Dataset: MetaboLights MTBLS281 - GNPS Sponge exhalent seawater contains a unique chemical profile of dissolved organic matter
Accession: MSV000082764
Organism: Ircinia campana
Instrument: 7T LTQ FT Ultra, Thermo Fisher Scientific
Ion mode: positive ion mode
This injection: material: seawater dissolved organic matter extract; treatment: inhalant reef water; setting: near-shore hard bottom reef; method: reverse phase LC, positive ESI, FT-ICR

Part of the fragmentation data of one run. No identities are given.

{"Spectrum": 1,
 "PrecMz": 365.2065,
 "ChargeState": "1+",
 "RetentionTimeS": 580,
 "ms2": [[146.9625, 26], [175.0697, 4], [187.0952, 23], [188.0412, 4], [231.1319, 61], [232.1491, 9], [281.1573, 93], [282.0736, 11], [285.1372, 5], [292.0588, 6], [301.1754, 4], [302.1926, 4], [303.2082, 6], [304.2242, 5], [305.0915, 6], [309.2107, 11], [318.2959, 6], [319.2002, 18], [320.2643, 19], [321.1723, 95], [322.2393, 21], [328.1398, 5], [329.1297, 10], [333.0441, 5], [337.1085, 4], [346.1908, 37], [347.1808, 100], [348.1168, 67]]}

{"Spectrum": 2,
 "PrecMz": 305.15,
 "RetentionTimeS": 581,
 "ms2": [[192.1971, 3], [205.0491, 100], [206.1687, 4], [231.1745, 4], [235.0736, 2], [241.0898, 3], [242.1797, 2], [243.2176, 3], [245.1491, 10], [258.1141, 3], [259.1079, 14], [260.1728, 7], [261.0968, 6], [263.0753, 3], [269.0645, 4], [275.1691, 14], [277.0463, 3], [278.2080, 3], [286.1841, 19], [287.0683, 57], [288.0742, 11]]}

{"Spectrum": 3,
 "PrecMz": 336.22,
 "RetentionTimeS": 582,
 "ms2": [[113.8994, 5], [196.1155, 3], [205.1137, 3], [234.0656, 3], [246.1467, 3], [250.1451, 3], [262.0719, 4], [263.1972, 2], [264.0166, 2], [272.2200, 11], [274.2608, 4], [276.1306, 8], [277.2762, 2], [290.1136, 14], [291.1656, 4], [292.0798, 8], [293.1383, 4], [300.1960, 15], [301.1664, 4], [304.1232, 4], [308.0708, 5], [318.2015, 100], [319.0732, 15]]}

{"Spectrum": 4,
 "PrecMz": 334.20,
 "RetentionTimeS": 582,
 "ms2": [[136.0830, 9], [145.0039, 2], [164.0322, 4], [179.9882, 4], [182.0921, 2], [234.1872, 3], [246.0511, 2], [248.2115, 3], [254.0698, 3], [260.0656, 3], [270.1246, 3], [272.2879, 8], [274.1378, 6], [288.1381, 13], [289.0382, 5], [290.1149, 8], [292.0174, 2], [292.8098, 2], [298.0367, 8], [299.0677, 4], [302.0607, 5], [306.1840, 6], [316.1870, 100], [317.2519, 18]]}

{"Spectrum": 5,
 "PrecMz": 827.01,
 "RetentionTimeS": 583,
 "ms2": [[467.2058, 5], [515.2762, 4], [573.9327, 4], [609.2264, 5], [698.9393, 5], [702.3491, 4], [708.0737, 4], [728.8082, 6], [739.2466, 5], [746.0604, 7], [747.0679, 7], [763.1309, 10], [764.5051, 24], [765.3380, 6], [766.3930, 5], [771.9249, 11], [782.2614, 17], [783.0699, 17], [786.1048, 9], [790.2262, 27], [791.1227, 14], [792.5674, 5], [794.1943, 6], [795.1007, 6], [797.3982, 7], [808.2288, 93], [809.2209, 100], [817.7424, 6]]}

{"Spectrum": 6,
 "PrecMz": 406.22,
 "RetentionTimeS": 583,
 "ms2": [[220.0667, 2], [342.1085, 2], [344.3000, 6], [346.1912, 4], [360.1819, 7], [361.1245, 2], [362.2632, 100], [370.1602, 7], [371.1921, 2], [374.2245, 3], [387.3727, 3], [388.1779, 63], [389.0526, 16], [396.9738, 4]]}

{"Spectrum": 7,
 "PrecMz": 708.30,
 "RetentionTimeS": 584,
 "ms2": [[354.4390, 3], [464.8936, 3], [610.2021, 4], [626.1001, 4], [628.2013, 7], [641.9666, 3], [644.1094, 6], [646.1105, 5], [648.1228, 3], [654.3195, 5], [655.0268, 8], [663.9036, 6], [664.4857, 10], [671.4748, 3], [672.1779, 28], [673.0942, 3], [676.1129, 5], [676.7373, 5], [680.1729, 5], [685.0851, 4], [685.9567, 4], [689.2642, 6], [690.0798, 100], [690.7419, 23], [691.2478, 22], [696.1790, 4], [698.8514, 9], [699.7057, 6]]}

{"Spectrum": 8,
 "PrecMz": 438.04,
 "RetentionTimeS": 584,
 "ms2": [[220.9442, 3], [238.0556, 17], [252.1256, 4], [264.1577, 3], [265.1265, 4], [266.1758, 8], [292.1750, 6], [293.0431, 6], [306.9752, 4], [310.0645, 11], [311.0150, 99], [364.1238, 4], [375.1753, 4], [376.2281, 16], [377.1762, 4], [378.0947, 5], [391.1212, 5], [392.1137, 16], [393.0957, 13], [394.1736, 14], [401.1566, 7], [402.1599, 11], [405.9613, 5], [410.2800, 3], [419.2215, 62], [420.2205, 100], [421.2702, 6], [428.9063, 3]]}

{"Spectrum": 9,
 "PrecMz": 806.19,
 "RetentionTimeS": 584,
 "ms2": [[325.1928, 6], [375.2495, 5], [383.0964, 5], [477.0000, 5], [542.8067, 6], [665.3347, 9], [679.3293, 9], [686.3350, 5], [689.1846, 6], [704.4885, 5], [709.1870, 5], [724.1871, 7], [726.1423, 11], [732.7700, 6], [744.1778, 6], [747.5410, 5], [751.5986, 8], [761.5272, 14], [762.2422, 14], [765.7045, 5], [769.2098, 5], [769.8980, 13], [770.5345, 5], [779.1856, 17], [780.6771, 10], [787.3723, 54], [788.3130, 100], [789.1361, 14]]}

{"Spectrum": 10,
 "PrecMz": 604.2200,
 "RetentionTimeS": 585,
 "ms2": [[453.0024, 4], [472.2701, 3], [476.1108, 3], [489.0598, 3], [516.1851, 3], [524.2714, 9], [532.3551, 4], [541.1777, 6], [542.2283, 12], [544.2706, 5], [545.2119, 3], [550.1446, 9], [551.0009, 7], [558.0380, 10], [559.3527, 7], [560.1793, 19], [561.0443, 4], [568.2617, 27], [569.1508, 15], [572.0840, 4], [575.3802, 5], [576.2231, 3], [585.2231, 37], [586.1873, 100], [587.1764, 25], [588.3436, 3], [594.6501, 7], [595.5208, 4]]}

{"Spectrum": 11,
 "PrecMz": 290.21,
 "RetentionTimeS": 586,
 "ms2": [[176.1167, 10], [192.0281, 4], [202.0058, 4], [203.2074, 2], [204.1441, 93], [205.0671, 3], [206.2020, 2], [218.0744, 5], [220.2282, 7], [230.1090, 7], [231.1105, 2], [232.0799, 3], [244.0609, 15], [245.0895, 8], [246.0711, 24], [247.1066, 6], [248.1737, 4], [249.3014, 2], [254.0403, 5], [254.9759, 6], [258.0644, 5], [259.3013, 3], [262.1421, 5], [272.0098, 100], [273.0396, 20], [275.2295, 2]]}

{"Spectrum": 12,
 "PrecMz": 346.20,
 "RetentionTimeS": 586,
 "ms2": [[204.1062, 2], [214.1368, 2], [218.0864, 3], [258.2272, 3], [266.2412, 2], [272.0771, 2], [274.0756, 3], [282.2383, 4], [283.0305, 5], [284.1899, 6], [285.1236, 3], [286.2193, 7], [287.2389, 4], [288.1669, 4], [300.1490, 20], [300.9868, 5], [302.1602, 12], [303.1017, 5], [304.2671, 3], [310.1071, 8], [310.9820, 7], [314.1692, 4], [317.1270, 3], [318.1432, 5], [327.3783, 3], [328.1318, 100], [329.1028, 34], [337.1916, 5]]}

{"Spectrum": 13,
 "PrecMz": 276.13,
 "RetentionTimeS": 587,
 "ms2": [[176.1202, 3], [188.1967, 4], [189.0574, 3], [193.9985, 3], [201.9668, 3], [203.1325, 3], [204.1012, 5], [205.9935, 3], [207.2413, 7], [208.1821, 3], [212.1913, 3], [215.2134, 3], [216.2000, 12], [220.1307, 7], [230.0201, 19], [231.0051, 8], [232.1481, 15], [233.0733, 4], [234.2249, 4], [240.1904, 3], [244.1536, 6], [246.2854, 4], [247.2600, 5], [248.1686, 12], [257.1527, 8], [258.0780, 100], [259.0099, 14], [267.0203, 3]]}

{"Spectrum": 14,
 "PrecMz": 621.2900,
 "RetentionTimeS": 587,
 "ms2": [[245.1250, 7], [259.1193, 8], [301.2655, 3], [304.1517, 9], [305.1282, 3], [318.0433, 5], [319.1627, 2], [426.2775, 21], [500.1542, 11], [530.7520, 2], [541.2825, 2], [548.0612, 3], [549.3105, 4], [556.9929, 4], [559.2219, 8], [560.3552, 9], [567.1215, 3], [568.1221, 4], [575.1625, 4], [577.2550, 10], [585.0888, 13], [586.1521, 5], [588.9979, 2], [602.3989, 3], [603.2160, 100], [604.1849, 25]]}

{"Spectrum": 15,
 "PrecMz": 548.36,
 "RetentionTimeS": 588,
 "ms2": [[177.1311, 5], [221.1003, 4], [265.1424, 5], [309.0588, 4], [415.0829, 4], [420.3677, 2], [456.3582, 3], [459.0493, 4], [460.3503, 2], [468.1315, 5], [469.2202, 2], [485.2093, 3], [486.2749, 10], [487.2250, 3], [488.3180, 4], [503.2172, 100], [504.2194, 16], [505.2972, 4], [512.1044, 14], [513.0773, 17], [516.1905, 4], [517.4647, 3], [518.4138, 3], [526.9537, 3], [529.2371, 2], [530.1775, 91], [531.0526, 55], [539.0984, 8]]}

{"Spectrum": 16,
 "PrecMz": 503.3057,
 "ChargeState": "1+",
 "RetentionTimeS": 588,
 "ms2": [[176.9075, 15], [221.1152, 7], [223.2200, 4], [265.1141, 5], [308.8479, 7], [327.2519, 5], [376.2266, 3], [387.1069, 3], [397.0428, 6], [411.2379, 3], [415.1796, 8], [423.2605, 5], [425.1328, 3], [441.1807, 9], [449.1157, 5], [450.2390, 3], [457.0522, 5], [458.1652, 8], [459.1667, 29], [460.3397, 8], [467.1473, 13], [468.1670, 8], [471.1655, 7], [472.9568, 3], [485.1157, 100], [486.1623, 33], [493.7993, 4], [494.6678, 4]]}

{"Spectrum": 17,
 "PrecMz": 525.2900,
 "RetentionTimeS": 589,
 "ms2": [[360.9010, 2], [407.3893, 2], [443.2252, 3], [445.2682, 6], [461.0551, 2], [463.1063, 15], [464.2639, 4], [465.2343, 2], [466.1839, 2], [467.0225, 3], [471.1320, 3], [479.0595, 6], [481.1716, 14], [482.2304, 4], [487.0088, 2], [489.1385, 13], [490.1196, 4], [493.1276, 4], [495.2476, 3], [506.2661, 5], [507.1004, 100], [508.1581, 44], [509.1724, 3], [515.6953, 8], [516.4177, 3]]}

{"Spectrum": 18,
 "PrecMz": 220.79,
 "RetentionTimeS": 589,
 "ms2": [[125.9773, 8], [133.1470, 3], [138.0280, 2], [148.0732, 2], [149.1412, 3], [150.0404, 4], [160.1815, 3], [161.0621, 9], [162.1468, 7], [164.2041, 4], [165.0940, 5], [169.9905, 3], [174.1202, 7], [175.0854, 16], [176.1321, 7], [177.1176, 14], [178.1371, 19], [179.1160, 14], [184.1197, 3], [188.0631, 4], [188.9322, 4], [191.1162, 5], [192.0817, 14], [193.1299, 17], [202.0063, 93], [203.0213, 100], [204.0106, 8], [205.2068, 5]]}

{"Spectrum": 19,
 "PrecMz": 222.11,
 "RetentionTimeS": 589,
 "ms2": [[148.1057, 3], [162.0945, 3], [162.9477, 2], [176.0289, 31], [176.8243, 3], [178.0153, 5], [180.0544, 4], [189.9975, 3], [194.0982, 10], [203.9954, 100], [205.0415, 5], [207.2246, 2]]}

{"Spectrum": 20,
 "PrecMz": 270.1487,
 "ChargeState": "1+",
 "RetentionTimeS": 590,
 "ms2": [[94.0534, 2], [105.9682, 3], [131.0689, 2], [133.9730, 5], [144.0588, 2], [156.0776, 3], [158.0549, 5], [160.0187, 3], [170.0484, 100], [172.1822, 3], [173.0024, 2], [181.9987, 4], [184.0726, 9], [188.0414, 2], [196.0950, 5], [198.0477, 7], [202.0364, 15], [208.0663, 8], [210.0839, 33], [211.1358, 4], [224.1680, 50], [226.1618, 17], [234.1375, 42], [238.1936, 5], [242.0802, 13], [251.1344, 3], [252.0902, 81], [253.0423, 3]]}

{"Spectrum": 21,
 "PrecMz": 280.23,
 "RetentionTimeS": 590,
 "ms2": [[106.9179, 3], [135.0770, 3], [150.0611, 3], [152.0549, 9], [163.9839, 4], [165.1917, 3], [166.0314, 51], [171.1216, 3], [180.0332, 3], [196.1995, 3], [206.1234, 3], [215.9975, 5], [218.1456, 6], [220.1483, 7], [224.2199, 5], [234.1795, 41], [235.0762, 4], [236.1323, 12], [237.1239, 3], [238.1070, 4], [244.0550, 8], [245.1886, 3], [248.0809, 5], [249.0409, 4], [252.0925, 12], [262.0806, 100], [263.0424, 14], [271.1532, 3]]}

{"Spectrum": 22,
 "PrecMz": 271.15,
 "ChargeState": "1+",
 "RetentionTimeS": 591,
 "ms2": [[169.9839, 11], [171.0192, 26], [184.1977, 3], [185.0845, 5], [196.9728, 4], [203.1183, 3], [208.9980, 5], [210.0072, 2], [211.0403, 8], [212.1294, 3], [224.1064, 4], [225.1068, 22], [226.1126, 2], [227.0803, 7], [235.1508, 17], [243.1626, 10], [252.1411, 4], [253.0829, 100], [254.0805, 3]]}

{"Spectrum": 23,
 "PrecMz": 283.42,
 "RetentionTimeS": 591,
 "ms2": [[152.0502, 2], [152.9019, 3], [155.0274, 3], [156.0702, 2], [163.0872, 4], [171.0354, 4], [199.1566, 2], [210.1000, 3], [212.9500, 2], [221.2084, 4], [222.2589, 5], [223.1369, 4], [224.0727, 5], [227.0782, 3], [237.0592, 10], [238.0863, 12], [238.9763, 5], [240.1536, 5], [241.1227, 7], [247.0972, 23], [248.1341, 5], [251.1068, 3], [254.9781, 10], [256.0514, 5], [265.1318, 100], [266.0756, 47], [267.1017, 3], [269.3058, 3]]}

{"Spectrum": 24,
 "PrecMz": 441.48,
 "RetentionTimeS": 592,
 "ms2": [[286.2330, 4], [314.2447, 4], [337.9882, 3], [343.1856, 3], [356.3644, 3], [361.1156, 5], [367.2743, 3], [369.1692, 3], [377.0629, 7], [378.2741, 6], [379.0392, 11], [380.2520, 8], [381.1195, 6], [382.2167, 4], [395.0066, 11], [396.2245, 12], [397.2282, 12], [398.1908, 13], [405.1970, 14], [406.1805, 15], [409.0547, 9], [410.3024, 4], [411.1874, 7], [413.3192, 3], [414.1577, 3], [423.2134, 100], [424.0898, 80], [425.0155, 6]]}

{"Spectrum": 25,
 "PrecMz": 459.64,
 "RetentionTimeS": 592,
 "ms2": [[232.2120, 4], [274.2493, 2], [353.1602, 2], [360.2539, 2], [361.3147, 2], [374.2053, 2], [379.0298, 3], [395.2372, 2], [396.2480, 2], [397.2411, 4], [398.3034, 7], [399.2454, 4], [413.0922, 7], [414.1552, 10], [415.1045, 11], [416.1880, 17], [423.0475, 7], [424.0149, 14], [424.9912, 6], [426.8986, 3], [428.1550, 2], [431.0746, 3], [432.3389, 5], [440.5116, 2], [441.1817, 100], [442.1749, 69], [443.1605, 8], [450.3811, 8]]}

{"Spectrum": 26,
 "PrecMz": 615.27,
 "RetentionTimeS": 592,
 "ms2": [[388.0823, 4], [497.2156, 3], [498.7936, 3], [524.9523, 3], [526.3437, 3], [527.2022, 3], [534.8539, 5], [551.3297, 3], [552.8009, 4], [554.0797, 5], [555.2312, 4], [556.6368, 3], [558.8550, 3], [561.3226, 4], [569.3005, 11], [570.2234, 10], [571.3089, 20], [572.2602, 5], [578.9495, 17], [580.1921, 10], [583.4054, 9], [584.4564, 3], [596.3644, 22], [597.1477, 100], [598.1657, 26], [598.7968, 3], [599.7526, 6], [605.7811, 12]]}

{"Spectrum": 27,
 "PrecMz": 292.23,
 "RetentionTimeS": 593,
 "ms2": [[178.0852, 35], [178.9447, 4], [180.1025, 4], [192.0602, 5], [198.2015, 9], [204.1955, 18], [205.2297, 4], [216.1438, 4], [220.0536, 3], [229.0354, 3], [230.2012, 3], [231.0475, 3], [232.1467, 7], [233.1015, 3], [234.0289, 3], [246.1079, 16], [247.1437, 6], [248.2079, 11], [249.0721, 3], [250.1872, 6], [251.2727, 2], [256.1197, 8], [257.2816, 2], [260.2190, 5], [264.1885, 10], [274.1018, 100], [275.0835, 21], [277.0201, 3]]}

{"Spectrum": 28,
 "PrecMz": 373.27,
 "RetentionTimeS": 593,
 "ms2": [[137.9881, 6], [156.0077, 11], [169.9443, 2], [188.0636, 100], [327.1702, 3], [328.1055, 4], [329.1335, 5], [330.2073, 3], [338.0433, 3], [341.0819, 3], [354.1088, 4], [355.0829, 29], [356.1754, 15]]}

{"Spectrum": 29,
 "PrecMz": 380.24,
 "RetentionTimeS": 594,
 "ms2": [[162.0639, 13], [174.0877, 7], [176.0038, 3], [180.0480, 60], [191.9240, 3], [210.0629, 24], [224.2860, 2], [242.2134, 2], [252.1304, 2], [276.1392, 3], [288.2307, 2], [291.0910, 3], [298.1379, 4], [300.1798, 5], [316.0681, 2], [318.1204, 8], [320.0471, 5], [322.3066, 3], [326.0341, 3], [334.1453, 10], [336.1103, 15], [337.2893, 2], [344.2916, 11], [345.0871, 3], [348.3411, 3], [352.2060, 5], [362.1889, 100], [363.0851, 14]]}

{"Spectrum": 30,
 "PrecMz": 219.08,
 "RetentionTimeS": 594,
 "ms2": [[146.9863, 100], [148.0736, 5], [159.0481, 3], [173.0724, 4], [174.0877, 3], [175.0350, 3], [176.0807, 3], [177.0685, 4], [187.0422, 2], [190.9698, 8], [200.0122, 3], [200.9788, 33], [201.9422, 2]]}

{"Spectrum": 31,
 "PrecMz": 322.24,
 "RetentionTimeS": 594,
 "ms2": [[186.0424, 6], [208.1710, 5], [211.9569, 5], [258.0157, 4], [260.2337, 2], [260.9940, 5], [262.0612, 6], [276.1328, 16], [277.0936, 4], [278.2816, 8], [279.1983, 2], [286.1745, 5], [287.0837, 3], [290.1233, 5], [291.0216, 3], [294.1829, 5], [304.1368, 100], [304.9709, 14], [313.0465, 3]]}

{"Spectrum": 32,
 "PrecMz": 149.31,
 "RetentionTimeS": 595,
 "ms2": [[78.9522, 5], [82.9721, 3], [84.8745, 6], [87.9546, 4], [92.8762, 28], [104.1210, 9], [107.1167, 20], [108.1056, 21], [115.1193, 3], [119.0587, 9], [120.9891, 100], [121.9374, 9], [130.9720, 71], [139.8686, 3]]}

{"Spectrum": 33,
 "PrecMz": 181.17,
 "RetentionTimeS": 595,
 "ms2": [[58.9065, 9], [80.9753, 7], [94.9433, 5], [97.0545, 2], [111.0493, 3], [120.8560, 8], [122.9788, 100], [124.0940, 3], [124.9546, 5], [135.0183, 16], [136.0613, 4], [137.0547, 8], [138.1399, 3], [139.0821, 17], [140.0499, 6], [148.9317, 4], [152.9484, 20], [163.0689, 59], [164.1480, 34], [165.9342, 3]]}

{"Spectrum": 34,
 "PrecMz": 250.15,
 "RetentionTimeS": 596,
 "ms2": [[111.0100, 2], [121.9226, 5], [162.0480, 3], [164.9120, 2], [168.0773, 6], [178.0360, 3], [187.0828, 6], [190.1395, 9], [191.1084, 3], [192.1648, 3], [193.1995, 3], [194.1528, 2], [204.0592, 9], [205.0080, 4], [206.2023, 8], [208.1904, 3], [214.1286, 3], [215.0491, 3], [218.1244, 3], [222.1198, 9], [232.0172, 100], [233.0727, 55]]}

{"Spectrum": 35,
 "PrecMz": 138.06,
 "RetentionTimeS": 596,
 "ms2": [[55.9196, 3], [92.9279, 3], [94.9184, 4], [95.9118, 100], [96.9853, 20], [109.8831, 19], [111.1164, 2], [120.0389, 57], [121.0364, 12], [123.0702, 4]]}

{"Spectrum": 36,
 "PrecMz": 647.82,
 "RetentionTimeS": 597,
 "ms2": [[500.1834, 4], [516.1387, 3], [519.2541, 3], [549.1597, 5], [565.9943, 4], [567.0754, 5], [568.3004, 5], [574.5589, 4], [585.5321, 8], [586.2485, 7], [595.1381, 5], [598.1691, 4], [600.2621, 6], [601.2453, 8], [602.1568, 9], [603.1747, 25], [604.3035, 16], [611.1055, 16], [611.9882, 20], [612.5792, 7], [615.0587, 9], [616.0134, 5], [623.4481, 4], [629.1685, 100], [630.1970, 94], [631.5278, 6], [632.2605, 4], [638.6580, 10]]}

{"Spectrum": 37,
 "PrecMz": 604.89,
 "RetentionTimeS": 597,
 "ms2": [[442.2987, 3], [487.3970, 4], [500.2764, 3], [523.0401, 4], [525.2859, 3], [526.3189, 3], [530.1999, 4], [531.2629, 3], [541.1088, 6], [542.1748, 12], [543.1105, 12], [550.8752, 6], [558.2907, 4], [558.9267, 6], [559.7787, 4], [560.4111, 21], [561.3428, 12], [568.0608, 13], [569.0691, 28], [570.1372, 3], [571.9724, 3], [573.1371, 5], [586.0731, 78], [587.0483, 100], [587.5652, 8], [588.1467, 8], [595.0336, 4], [595.8250, 14]]}

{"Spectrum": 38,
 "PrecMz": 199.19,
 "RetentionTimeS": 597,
 "ms2": [[69.9828, 6], [82.0145, 6], [83.0750, 10], [83.9334, 8], [86.0365, 7], [93.9674, 6], [95.9616, 5], [98.1122, 13], [100.0851, 6], [100.9585, 6], [106.9654, 11], [107.8999, 5], [114.0770, 7], [115.0299, 9], [120.9802, 5], [125.0972, 5], [126.0577, 5], [139.0377, 11], [142.8858, 5], [153.0547, 21], [156.9295, 18], [158.0290, 25], [163.1611, 21], [164.0003, 5], [167.0414, 10], [171.1069, 33], [180.9809, 100], [182.0673, 12]]}

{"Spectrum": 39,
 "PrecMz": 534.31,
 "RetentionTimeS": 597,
 "ms2": [[332.1270, 2], [388.3750, 3], [406.2748, 5], [407.2336, 5], [429.1575, 2], [459.1827, 2], [463.1283, 2], [470.3003, 2], [472.2970, 7], [473.2243, 6], [475.2345, 2], [480.4514, 4], [487.5087, 3], [488.1674, 13], [489.2048, 5], [490.1396, 22], [491.2280, 9], [498.1591, 25], [499.1110, 23], [502.3220, 4], [503.0073, 3], [507.1944, 2], [511.3098, 3], [515.1993, 5], [516.2516, 100], [517.1964, 93], [518.4580, 2], [525.5370, 6]]}

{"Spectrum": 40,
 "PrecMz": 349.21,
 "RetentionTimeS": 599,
 "ms2": [[137.0444, 2], [200.2081, 2], [215.1052, 71], [216.0508, 12], [228.1867, 2], [277.2039, 3], [285.2829, 3], [289.1978, 2], [303.1993, 6], [304.3319, 3], [305.2125, 2], [313.1811, 4], [317.1017, 2], [330.2767, 4], [331.1328, 32], [332.1222, 7], [340.2757, 100], [340.8471, 13], [343.1569, 2]]}

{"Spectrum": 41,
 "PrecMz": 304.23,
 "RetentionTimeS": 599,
 "ms2": [[140.0642, 4], [148.0125, 3], [175.1273, 3], [204.1532, 81], [205.1100, 22], [206.1376, 3], [210.0873, 21], [215.0965, 4], [218.2314, 3], [230.0558, 3], [231.1367, 3], [232.1419, 4], [234.0865, 3], [242.0978, 5], [244.1506, 11], [245.1751, 3], [246.1825, 3], [258.1257, 12], [259.1001, 8], [260.1361, 22], [260.9528, 9], [262.2208, 6], [268.1649, 9], [275.0948, 4], [276.0568, 8], [286.0519, 100], [287.0156, 33], [295.1541, 3]]}

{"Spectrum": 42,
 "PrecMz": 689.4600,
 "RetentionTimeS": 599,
 "ms2": [[291.0209, 3], [424.3897, 3], [453.2754, 3], [591.2613, 3], [601.1213, 7], [609.1760, 6], [610.1329, 3], [617.3073, 4], [627.1926, 11], [628.1650, 6], [630.0692, 3], [643.1874, 7], [643.9787, 4], [645.3170, 14], [646.0396, 3], [646.6047, 3], [647.3436, 3], [653.0414, 12], [653.5757, 3], [654.2089, 4], [657.2225, 4], [661.1890, 3], [667.6193, 3], [670.3599, 3], [671.1330, 100], [672.1108, 50], [675.3001, 2], [679.8365, 4]]}

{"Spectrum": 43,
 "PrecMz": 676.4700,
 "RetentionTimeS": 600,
 "ms2": [[478.2330, 6], [528.5876, 4], [548.1178, 4], [585.3188, 3], [588.0685, 3], [594.2294, 2], [601.2801, 3], [602.5167, 3], [612.0397, 5], [613.2411, 3], [614.3373, 4], [615.6997, 5], [622.2086, 6], [622.9638, 10], [627.8803, 3], [630.4695, 5], [631.1788, 5], [632.1696, 17], [633.3162, 5], [640.1141, 10], [641.0945, 14], [644.2093, 5], [649.1014, 3], [656.3663, 3], [658.1770, 100], [659.2953, 39], [666.6405, 3], [667.1534, 4]]}

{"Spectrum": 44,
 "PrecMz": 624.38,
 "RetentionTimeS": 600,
 "ms2": [[395.2801, 3], [459.0979, 3], [479.8614, 3], [521.2269, 3], [536.4019, 3], [544.1957, 5], [560.1221, 2], [562.1189, 3], [564.1098, 3], [565.1954, 4], [570.2800, 4], [571.1331, 20], [578.1299, 7], [579.1968, 6], [580.2715, 19], [581.2684, 9], [588.1877, 16], [589.1832, 13], [591.9827, 3], [592.6116, 3], [593.2391, 4], [594.3331, 3], [601.4903, 4], [605.5689, 3], [606.1327, 100], [607.1619, 35], [614.7898, 13], [615.9050, 3]]}

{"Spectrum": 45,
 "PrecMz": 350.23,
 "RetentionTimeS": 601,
 "ms2": [[158.1112, 9], [215.0412, 8], [216.1610, 14], [263.0391, 4], [264.2908, 2], [275.0839, 2], [277.2527, 4], [286.0998, 4], [287.2390, 3], [288.2110, 9], [289.2306, 4], [290.2330, 5], [292.0985, 3], [297.1824, 3], [304.0954, 14], [305.1696, 6], [306.1480, 14], [307.1641, 5], [314.2358, 12], [315.1121, 7], [318.0461, 3], [322.1770, 5], [332.1327, 100], [333.0674, 26], [337.2401, 3], [340.2275, 18], [340.8407, 37], [341.6668, 6]]}

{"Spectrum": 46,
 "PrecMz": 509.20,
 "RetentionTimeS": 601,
 "ms2": [[277.1138, 2], [367.3251, 3], [391.1653, 3], [421.2937, 3], [429.1803, 5], [447.0006, 11], [448.0786, 3], [449.2945, 4], [450.2182, 3], [455.1715, 3], [460.9559, 3], [463.0876, 11], [464.1087, 4], [465.1379, 25], [466.2580, 5], [472.2155, 3], [473.1761, 23], [473.9815, 4], [477.2821, 6], [478.2242, 4], [481.5012, 3], [482.2722, 4], [490.5294, 34], [491.1572, 100], [492.0678, 31], [493.3189, 4], [499.6641, 5], [500.4565, 6]]}

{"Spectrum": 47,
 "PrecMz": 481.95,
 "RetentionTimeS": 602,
 "ms2": [[353.1780, 3], [399.0825, 4], [401.1845, 6], [405.7953, 4], [417.3391, 4], [418.2693, 5], [419.1774, 10], [420.1271, 6], [421.2912, 4], [422.2468, 4], [427.3346, 4], [432.2962, 4], [435.1864, 12], [436.1112, 7], [437.1136, 12], [438.1116, 15], [439.1323, 6], [444.9851, 14], [446.0406, 16], [447.0013, 6], [449.0618, 5], [449.8461, 5], [453.2115, 4], [458.1094, 3], [463.0954, 100], [464.1561, 86], [465.0413, 15], [472.1697, 5]]}

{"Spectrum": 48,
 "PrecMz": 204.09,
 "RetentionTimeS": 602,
 "ms2": [[125.9156, 36], [138.0354, 8], [144.1068, 3], [157.9844, 8], [162.1208, 9], [167.9006, 25], [174.9168, 2], [175.9974, 13], [185.9442, 100], [187.0705, 10], [188.8421, 4]]}

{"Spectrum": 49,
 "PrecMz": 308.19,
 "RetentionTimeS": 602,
 "ms2": [[212.2094, 3], [220.1715, 3], [230.0550, 4], [244.1853, 3], [245.1745, 3], [246.1616, 4], [248.0988, 40], [249.1451, 4], [250.1366, 2], [261.9997, 11], [263.2245, 3], [264.1057, 7], [265.1766, 4], [266.0964, 6], [272.1887, 11], [276.0595, 5], [278.1574, 3], [280.1212, 4], [281.1080, 4], [289.1671, 11], [290.1659, 100], [291.0903, 19]]}

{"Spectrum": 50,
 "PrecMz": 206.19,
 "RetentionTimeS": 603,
 "ms2": [[121.0377, 3], [133.1600, 3], [135.0701, 7], [135.9926, 4], [138.1819, 3], [147.1629, 5], [148.0883, 4], [149.1619, 3], [150.0501, 14], [160.1401, 9], [161.0411, 2], [161.9856, 5], [163.0957, 10], [164.0576, 62], [174.1021, 3], [176.1928, 12], [177.0439, 4], [177.9647, 14], [188.0547, 63], [189.1120, 5], [191.0483, 100]]}

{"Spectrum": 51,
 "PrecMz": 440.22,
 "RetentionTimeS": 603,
 "ms2": [[135.1121, 2], [176.0783, 10], [178.1060, 9], [220.1576, 40], [221.2088, 5], [248.1478, 5], [260.2107, 2], [262.1889, 8], [263.1095, 8], [276.1942, 6], [288.1158, 2], [306.2665, 4], [334.1151, 28], [335.1879, 6], [342.2704, 4], [348.1127, 5], [366.2862, 3], [378.1902, 100], [379.1380, 24], [392.1781, 3], [395.3014, 2], [396.1667, 10], [404.2165, 6], [410.2516, 58], [411.2179, 13], [421.2396, 6], [422.2168, 36], [423.0947, 10]]}
